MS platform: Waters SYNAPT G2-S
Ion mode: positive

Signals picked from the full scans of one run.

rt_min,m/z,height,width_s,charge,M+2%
1.16,410.013,1.1e2,2,-,-
1.16,800.090,1.0e2,2,-,-
1.17,111.089,2.9e2,1,-,-
1.17,434.034,2.4e2,2,-,-
1.17,285.097,2.0e2,2,-,-
1.17,102.966,1.2e2,3,-,-
1.17,159.055,2.0e2,1,-,-
1.17,397.280,1.8e2,1,-,-
1.18,261.119,1.2e2,2,-,-
1.18,132.099,1.6e2,2,-,-
1.18,89.018,1.2e2,1,-,-
1.18,126.019,1.3e2,1,-,-
1.19,104.989,2.2e2,1,-,-
1.19,197.123,2.0e2,4,-,-
1.19,112.977,2.6e2,1,-,-
1.19,391.546,1.6e2,2,-,-
1.19,247.001,1.2e2,3,-,-
1.19,1034.368,8.4e1,2,-,-
1.21,139.998,1.9e2,3,-,-
1.21,177.122,1.8e2,5,-,-
1.21,434.038,1.8e2,2,-,-
1.21,97.004,2.2e2,2,-,-
1.21,440.043,1.5e2,1,-,-
1.21,413.254,1.3e2,2,-,-
1.21,816.074,9.3e1,1,-,-
1.21,231.028,3.2e2,1,-,-
1.21,161.093,2.5e2,1,-,-
1.22,105.031,1.4e2,2,-,-
1.22,157.038,2.9e2,8,-,-
1.22,128.950,1.9e2,6,-,-
1.22,247.000,1.2e2,1,-,-
1.22,297.053,9.0e1,2,-,-
1.22,150.109,3.6e2,1,-,-
1.22,429.025,2.2e2,1,-,-
1.23,256.957,2.8e2,3,-,-
1.23,199.177,1.1e2,1,-,-
1.23,768.098,2.3e2,2,-,-
1.23,122.991,1.9e2,4,-,-
1.23,413.257,1.4e2,2,-,-
1.24,102.966,1.2e2,5,-,-
1.24,125.023,1.1e2,1,-,-
1.24,285.092,2.5e2,2,-,-
1.24,507.992,2.3e2,5,-,-
1.24,126.075,9.6e1,2,-,-
1.25,112.977,2.9e2,4,-,-
1.25,171.145,3.2e2,5,-,-
1.25,122.056,1.3e2,2,-,-
1.26,150.108,2.9e2,5,-,-
1.30,139.998,3.2e2,3,-,-
1.31,149.020,3.2e2,7,-,-
1.31,142.030,1.5e2,3,-,-
1.32,143.016,1.1e2,5,-,-
1.32,101.004,1.2e2,4,-,-
1.32,140.001,1.2e2,2,-,-
1.33,219.053,1.4e2,6,-,-
1.33,247.002,1.1e2,4,-,-
1.34,219.170,1.3e2,3,-,-
1.34,182.185,8.0e1,3,-,-
1.35,210.108,1.1e2,3,-,-
1.35,428.020,3.4e2,1,-,-
1.35,128.950,2.4e2,2,-,-
1.35,384.552,4.2e2,3,-,-
1.35,154.069,2.0e2,6,-,-
1.35,137.058,7.4e1,2,-,-
1.36,187.122,1.1e2,2,-,-
1.36,195.115,1.6e2,3,-,-
1.36,125.025,1.1e2,1,-,-
1.37,142.032,1.3e2,2,-,-
1.37,197.121,1.2e2,4,-,-
1.37,150.108,2.6e2,3,-,-
1.37,163.999,9.5e1,2,-,-
1.38,149.024,2.1e2,1,-,-
1.38,171.146,3.2e2,6,-,-
1.39,768.089,1.1e2,2,-,-
1.39,158.008,1.2e2,1,-,-
1.39,83.997,1.1e2,2,-,-
1.40,183.107,3.4e2,2,-,-
1.40,384.553,2.5e2,2,-,-
1.40,768.098,1.3e2,8,-,-
1.40,122.057,1.0e2,4,-,-
1.41,104.990,9.1e1,3,-,-
1.41,136.927,1.4e2,10,-,-
1.41,126.074,9.0e1,2,-,-
1.42,150.110,2.3e2,2,-,-
1.42,301.064,1.4e2,2,-,-
1.42,413.259,1.4e2,2,-,-
1.43,102.966,1.3e2,2,-,-
1.44,125.023,2.4e2,3,-,-
1.45,139.998,3.5e2,5,-,-
1.45,84.993,1.9e2,4,-,-
1.45,200.142,5.9e1,1,-,-
1.45,194.110,3.7e2,1,-,-
1.45,285.092,1.9e2,1,-,-
1.45,219.052,1.8e2,4,-,-
1.45,122.992,7.2e1,1,-,-
1.46,150.108,2.2e2,2,-,-
1.46,149.021,2.0e2,2,-,-
1.46,141.001,8.0e1,2,-,-
1.46,183.107,3.0e2,1,-,-
1.46,177.122,2.0e2,4,-,-
1.46,240.977,1.3e2,5,-,-
1.46,187.121,1.6e2,3,-,-
1.46,281.093,1.0e2,2,-,-
1.46,154.069,9.5e1,1,-,-
1.47,126.018,2.5e2,2,-,-
1.47,133.060,1.3e2,4,-,-
1.47,111.089,2.2e2,3,-,-
1.47,228.226,5.8e1,3,-,-
1.48,214.950,1.8e2,3,-,-
1.48,158.991,1.3e2,3,-,-
1.48,135.041,8.8e1,3,-,-
1.50,197.124,1.2e2,5,-,-
1.50,99.976,1.7e2,7,-,-
1.50,170.123,1.5e2,3,-,-
1.52,112.977,1.1e2,2,-,-
1.53,149.019,3.4e2,3,-,-
1.53,768.103,1.6e2,2,-,-
1.53,102.966,1.5e2,2,-,-
1.53,101.006,1.5e2,5,-,-
1.54,122.057,1.4e2,5,-,-
1.54,507.986,7.5e1,5,-,-
1.54,84.994,1.6e2,1,-,-
1.54,126.019,1.2e2,6,-,-
1.54,183.110,1.6e2,2,-,-
1.55,240.982,1.7e2,5,-,-
1.55,429.030,1.3e2,1,-,-
1.55,179.101,1.0e2,4,-,-
1.56,384.551,1.5e2,3,-,-
1.56,158.010,1.5e2,2,-,-
1.56,170.093,1.3e2,2,-,-
1.56,157.039,2.4e2,2,-,-
1.58,125.023,2.4e2,2,-,-
1.58,170.126,8.6e1,2,-,-
1.59,171.144,2.9e2,3,-,-
1.59,736.095,2.4e2,2,-,-
1.60,736.086,3.5e2,1,-,-
1.60,348.060,1.3e2,3,-,-
1.61,214.947,2.4e2,6,-,-
1.61,112.977,1.3e2,4,-,-
1.61,449.567,1.3e2,3,-,-
1.62,199.174,1.7e2,3,-,-
1.62,84.994,1.6e2,3,-,-
1.62,105.031,2.8e2,2,-,-
1.62,150.986,5.9e1,3,-,-
1.62,183.108,3.1e2,4,-,-
1.63,197.125,2.2e2,2,-,-
1.63,214.951,1.9e2,1,-,-
1.63,172.939,1.5e2,7,-,-
1.63,152.054,1.2e2,3,-,-
1.63,507.988,1.9e2,5,-,-
1.63,195.117,1.7e2,1,-,-
1.63,136.926,1.5e2,3,-,-
1.63,104.989,9.6e1,2,-,-
1.64,157.038,3.9e2,2,-,-
1.64,355.058,1.8e2,2,-,-
1.64,384.554,1.7e2,3,-,-
1.64,159.054,1.7e2,3,-,-
1.64,240.981,3.5e2,3,-,-
1.64,122.057,1.4e2,5,-,-
1.64,161.093,1.7e2,5,-,-
1.66,132.098,1.7e2,2,-,-
1.66,112.047,1.4e2,1,-,-
1.66,197.123,2.1e2,2,-,-
1.66,133.061,1.2e2,6,-,-
1.67,180.972,1.1e2,6,-,-
1.67,139.998,3.2e2,6,-,-
1.67,199.176,9.9e1,6,-,-
1.67,112.048,1.2e2,4,-,-
1.67,338.958,1.1e2,5,-,-
1.67,187.121,9.1e1,4,-,-
1.67,198.971,7.9e1,4,-,-
1.71,769.113,9.2e1,3,-,-
1.71,84.993,1.3e2,6,-,-
1.72,261.119,1.8e2,4,-,-
1.72,126.074,1.3e2,6,-,-
1.73,157.971,2.2e2,4,-,-
1.73,83.997,1.4e2,7,-,-
1.73,137.063,1.4e2,3,-,-
1.74,126.019,2.0e2,3,-,-
1.74,142.032,1.8e2,5,-,-
1.74,429.030,7.9e1,4,-,-
1.76,111.089,2.6e2,3,-,-
1.76,158.990,9.1e1,2,-,-
1.76,214.949,2.9e2,3,-,-
1.76,99.976,1.8e2,7,-,-
1.76,150.021,9.9e1,3,-,-
1.76,112.049,1.1e2,1,-,-
1.77,195.116,1.1e2,6,-,-
1.77,139.997,2.4e2,5,-,-
1.77,142.030,9.1e1,2,-,-
1.77,219.049,1.7e2,10,-,-
1.79,183.105,1.4e2,2,-,-
1.79,102.965,2.1e2,2,-,-
1.79,242.943,1.2e2,3,-,-
1.79,384.554,2.4e2,2,-,-
1.79,158.010,1.1e2,3,-,-
1.80,161.092,2.6e2,1,-,-
1.81,157.039,3.9e2,1,-,-
1.81,122.057,2.0e2,2,-,-
1.82,170.092,1.5e2,2,-,-
1.82,179.102,1.1e2,3,-,-
1.82,187.122,8.4e1,3,-,-
1.82,183.108,2.8e2,4,-,-
1.82,281.090,1.6e2,3,-,-
1.82,132.098,1.5e2,5,-,-
1.82,296.944,7.6e1,1,-,-
1.83,128.951,2.2e2,7,-,-
1.83,507.985,1.5e2,2,-,-
1.83,413.252,9.7e1,3,-,-
1.84,136.073,1.2e2,2,-,-
1.84,149.019,4.3e2,3,-,-
1.84,261.119,2.0e2,3,-,-
1.84,142.031,1.1e2,2,-,-
1.84,182.184,1.1e2,4,-,-
1.84,177.123,2.0e2,6,-,-
1.84,199.175,1.1e2,4,-,-
1.86,122.057,1.4e2,2,-,-
1.86,240.981,3.4e2,1,-,-
1.86,125.022,2.7e2,2,-,-
1.86,403.525,3.3e2,2,-,-
1.86,195.117,2.0e2,8,-,-
1.87,99.975,2.3e2,4,-,-
1.88,83.997,1.9e2,4,-,-
1.89,165.004,2.4e2,2,-,-
1.90,507.985,3.1e2,3,-,-
1.90,136.928,2.4e2,3,-,-
1.92,122.058,2.9e2,4,-,-
1.92,159.056,2.6e2,4,-,-
1.92,165.000,1.6e2,9,-,-
1.92,198.973,1.2e2,6,-,-
1.93,281.092,9.8e1,5,-,-
1.93,242.978,1.5e2,4,-,-
1.93,136.073,1.0e2,5,-,-
1.93,156.962,8.8e1,5,-,-
1.94,403.528,1.9e2,3,-,-
1.94,161.093,1.7e2,4,-,-
1.94,88.021,9.4e1,5,-,-
1.96,126.019,2.0e2,7,-,-
1.96,197.124,1.4e2,3,-,-
1.96,180.970,7.2e1,2,-,-
1.96,261.119,2.2e2,5,-,-
1.97,170.094,2.0e2,3,-,-
1.97,296.948,1.4e2,2,-,-
1.98,129.099,1.1e2,2,-,-
1.98,172.942,7.6e1,4,-,-
1.99,158.007,2.2e2,2,-,-
1.99,104.991,8.6e1,4,-,-
1.99,507.989,3.5e2,6,-,-
1.99,170.124,1.3e2,4,-,-
2.00,157.041,3.5e2,3,-,-
2.00,128.951,2.6e2,1,-,-
2.00,101.005,2.2e2,3,-,-
2.00,171.143,1.6e2,3,-,-
2.00,241.984,5.4e1,2,-,-
2.01,171.146,3.3e2,12,-,-
2.01,149.018,2.7e2,4,-,-
2.02,102.966,2.0e2,2,-,-
2.02,143.016,1.9e2,3,-,-
2.03,159.112,7.7e1,4,-,-
2.04,161.092,2.1e2,9,-,-
2.04,132.099,8.4e1,7,-,-
2.05,165.001,1.6e2,4,-,-
2.05,155.116,7.1e1,2,-,-
2.06,142.031,1.9e2,17,-,-
2.06,170.091,1.7e2,3,-,-
2.06,172.939,1.6e2,5,-,-
2.06,242.941,9.1e1,3,-,-
2.07,281.093,1.3e2,7,-,-
2.08,101.006,3.3e2,4,-,-
2.08,157.039,2.5e2,5,-,-
2.08,219.050,1.6e2,6,-,-
2.08,99.976,2.5e2,7,-,-
2.10,136.073,1.3e2,8,-,-
2.13,507.987,1.9e2,5,-,-
2.14,768.114,2.5e2,3,-,-
2.14,125.023,2.5e2,5,-,-
2.14,197.123,1.6e2,8,-,-
2.14,341.087,1.2e2,4,-,-
2.14,157.973,9.3e1,5,-,-
2.15,261.121,4.0e2,4,-,-
2.15,128.951,2.2e2,4,-,-
2.16,84.993,1.5e2,4,-,-
2.16,180.972,1.2e2,5,-,-
2.17,140.000,3.2e2,2,-,-
2.17,143.015,9.2e1,2,-,-
2.17,293.100,8.0e1,2,-,-
2.17,182.186,7.2e1,4,-,-
2.18,122.057,1.4e2,4,-,-
2.19,183.108,3.6e2,9,-,-
2.19,126.018,2.1e2,5,-,-
2.19,172.937,1.8e2,4,-,-
2.19,170.124,1.8e2,7,-,-
2.19,507.981,1.4e2,2,-,-
2.19,116.984,1.3e2,13,-,-
2.19,175.048,1.1e2,11,-,-
2.20,158.009,1.9e2,5,-,-
2.20,159.113,9.0e1,3,-,-
2.20,121.026,7.9e1,3,-,-
2.21,385.557,1.7e2,12,-,-
2.21,99.977,1.6e2,3,-,-
2.21,281.093,1.2e2,5,-,-
2.22,429.024,1.7e2,3,-,-
2.23,214.948,3.2e2,6,-,-
2.23,157.038,2.8e2,6,-,-
2.23,137.063,2.1e2,4,-,-
2.23,143.016,1.0e2,2,-,-
2.25,410.016,1.9e2,9,-,-
2.25,404.521,1.8e2,4,-,-
2.25,790.086,1.2e2,4,-,-
2.25,199.176,1.6e2,9,-,-
2.25,83.997,1.1e2,9,-,-
2.26,102.967,2.8e2,6,-,-
2.26,149.018,1.9e2,11,-,-
2.28,414.513,1.7e2,2,-,-
2.29,125.024,1.7e2,7,-,-
2.29,197.122,1.5e2,5,-,-
2.30,177.122,2.1e2,5,-,-
2.30,161.092,1.8e2,5,-,-
2.30,119.032,8.8e1,6,-,-
2.31,111.089,3.0e2,6,-,-
2.31,338.956,2.1e2,7,-,-
2.31,769.113,1.5e2,5,-,-
2.31,105.031,1.1e2,7,-,-
2.34,240.981,3.9e2,12,-,-
2.34,769.100,3.2e2,8,-,-
2.34,126.019,2.4e2,9,-,-
2.34,404.027,9.3e1,13,-,-
2.35,157.971,1.4e2,3,-,-
2.35,143.015,1.4e2,5,-,-
2.36,128.951,1.6e2,4,-,-
2.36,806.049,1.4e2,6,-,-
2.38,341.084,2.6e2,9,-,-
2.38,414.520,1.5e2,8,-,-
2.38,99.977,1.4e2,5,-,-
2.39,158.009,1.9e2,6,-,-
2.39,770.095,1.4e2,8,-,-
2.39,385.550,1.4e2,10,-,-
2.39,139.048,1.0e2,5,-,-
2.40,183.108,2.8e2,6,-,-
2.40,150.111,2.0e2,6,-,-
2.40,413.255,1.0e2,5,-,-
2.41,197.123,2.2e2,5,-,-
2.42,186.054,7.0e1,6,-,-
2.43,142.030,1.3e2,4,-,-
2.43,175.049,1.2e2,6,-,-
2.43,122.056,1.1e2,9,-,-
2.43,195.116,1.0e2,4,-,-
2.44,406.535,1.5e2,6,-,-
2.45,125.022,2.4e2,9,-,-
2.45,187.136,7.2e1,5,-,-
2.46,132.099,1.1e2,9,-,-
2.48,261.124,1.9e2,2,-,-
2.48,769.108,1.7e2,8,-,-
2.51,197.126,1.5e2,5,-,-
2.51,170.125,1.2e2,4,-,-
2.51,450.008,1.1e2,1,-,-
2.52,198.970,1.7e2,4,-,-
2.52,112.919,8.5e1,5,-,-
2.52,280.974,7.5e1,6,-,-
2.55,177.123,2.0e2,10,-,-
2.57,91.052,7.1e1,6,-,-
2.57,507.980,1.4e2,3,-,-
2.57,250.114,1.4e2,2,-,-
2.59,136.928,2.3e2,6,-,-
2.60,395.540,1.2e2,7,-,-
2.60,126.074,9.9e1,6,-,-
2.60,199.175,1.9e2,3,-,-
2.60,180.974,9.0e1,7,-,-
2.60,104.990,7.7e1,5,-,-
2.61,84.993,1.4e2,6,-,-
2.61,242.982,1.3e2,5,-,-
2.61,242.941,1.0e2,2,-,-
2.62,83.997,1.8e2,6,-,-
2.62,170.092,1.6e2,8,-,-
2.62,197.122,8.0e1,9,-,-
2.63,170.124,9.7e1,4,-,-
2.64,171.147,2.4e2,4,-,-
2.64,116.984,2.4e2,2,-,-
2.65,257.962,1.1e2,4,-,-
2.65,156.962,6.4e1,4,-,-
2.65,159.056,2.2e2,4,-,-
2.65,296.949,1.7e2,3,-,-
2.65,136.073,8.5e1,4,-,-
2.65,261.119,2.1e2,6,-,-
2.65,119.033,1.3e2,2,-,-
2.65,187.139,1.1e2,3,-,-
2.66,198.970,7.8e1,5,-,-
2.67,171.144,3.4e2,2,-,-
2.68,241.981,2.0e2,6,-,-
2.69,150.109,4.1e2,3,-,-
2.69,158.008,2.5e2,2,-,-
2.70,170.125,2.4e2,5,-,-
2.70,126.019,2.3e2,10,-,-
2.71,183.110,4.1e2,6,-,-
2.71,441.566,1.7e2,6,-,-
2.71,301.068,1.3e2,4,-,-
2.75,214.945,2.4e2,7,-,-
2.76,219.052,1.4e2,11,-,-
2.76,132.099,1.2e2,5,-,-
2.76,214.948,4.1e2,5,-,-
